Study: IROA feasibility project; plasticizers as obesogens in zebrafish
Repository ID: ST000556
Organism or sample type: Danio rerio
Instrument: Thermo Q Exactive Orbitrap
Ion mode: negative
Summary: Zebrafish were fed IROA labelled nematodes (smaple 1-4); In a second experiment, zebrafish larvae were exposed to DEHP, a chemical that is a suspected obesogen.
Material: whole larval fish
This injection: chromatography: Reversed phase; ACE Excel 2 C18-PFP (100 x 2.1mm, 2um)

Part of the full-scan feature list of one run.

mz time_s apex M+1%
110.036 980 3.4e4 -
133.052 980 2.6e4 -
284.268 980 1.9e4 -
283.263 981 7.6e4 -
892.535 984 2.0e4 -
825.549 987 7.7e4 -
93.020 989 1.9e4 -
92.007 989 4.9e4 -
715.515 990 3.7e4 -
455.206 990 2.5e4 -
714.508 992 8.4e4 -
92.007 992 5.2e4 -
445.177 993 2.0e4 -
91.030 994 2.2e4 -
893.409 994 2.0e4 -
92.025 996 1.0e5 -
499.211 996 5.1e4 34
494.912 997 2.4e4 -
740.523 998 7.3e4 -
741.527 999 3.9e4 -
93.020 1000 2.4e4 -
91.030 1000 2.4e4 -
655.161 1002 9.6e4 51
91.022 1002 5.5e4 -
645.130 1002 4.3e4 55
166.040 1002 2.6e4 -
211.046 1002 1.9e4 -
92.007 1002 5.0e4 -
297.047 1002 3.3e4 23
167.038 1002 2.6e4 -
92.928 1003 2.7e4 -
144.031 1006 2.1e4 -
112.998 1007 5.4e4 -
143.036 1007 4.8e4 -
117.020 1007 4.4e4 -
118.041 1007 3.4e4 -
93.020 1007 2.8e4 -
142.041 1007 2.5e4 19
119.036 1007 5.3e4 -
120.020 1007 2.8e4 -
158.047 1007 2.2e4 -
429.303 1008 2.9e4 29
83.036 1008 2.0e4 -
170.944 1009 4.2e4 -
374.907 1009 5.4e4 8
112.979 1009 2.3e4 -
308.917 1011 2.9e4 -
296.890 1011 3.2e4 -
149.994 1011 9.7e4 -
112.989 1012 5.6e4 -
828.565 1012 3.7e4 -
489.183 1012 2.4e4 -
162.982 1012 6.8e4 -
452.921 1012 6.0e4 -
925.382 1012 2.9e4 -
96.969 1012 4.5e4 -
228.902 1012 2.1e4 -
442.893 1013 3.9e4 -
588.895 1013 2.2e4 -
384.937 1014 8.7e4 -
510.880 1014 3.1e4 6
137.987 1014 1.9e4 -
306.918 1014 8.6e4 -
114.990 1014 3.3e4 -
894.549 1014 3.2e4 -
104.954 1014 1.0e5 -
83.036 1014 2.1e4 -
520.909 1015 4.1e4 -
182.989 1015 3.7e4 -
298.886 1015 2.3e4 -
136.863 1015 6.7e4 -
197.963 1015 5.2e4 -
364.878 1015 1.9e4 -
113.989 1016 8.5e4 -
80.974 1016 4.0e4 -
578.869 1016 2.0e4 -
119.947 1016 1.1e5 -
141.067 1016 5.6e4 -
89.024 1016 2.8e4 -
141.923 1017 2.3e4 -
87.008 1017 2.0e4 -
94.924 1018 2.5e4 -
118.992 1018 4.9e4 -
723.514 1018 7.7e4 31
144.992 1018 2.5e4 -
827.560 1018 1.2e5 -
240.928 1019 3.1e4 -
208.014 1019 2.1e4 -
100.961 1019 8.8e4 -
121.944 1019 3.8e4 -
92.007 1019 5.4e4 -
92.928 1019 3.8e4 -
748.527 1020 8.3e4 -
82.971 1020 1.9e4 -
127.015 1020 2.2e4 -
113.035 1021 1.1e5 -
156.057 1021 1.0e5 -
187.062 1021 9.3e4 -
161.083 1021 5.5e4 -
162.078 1021 3.1e4 -
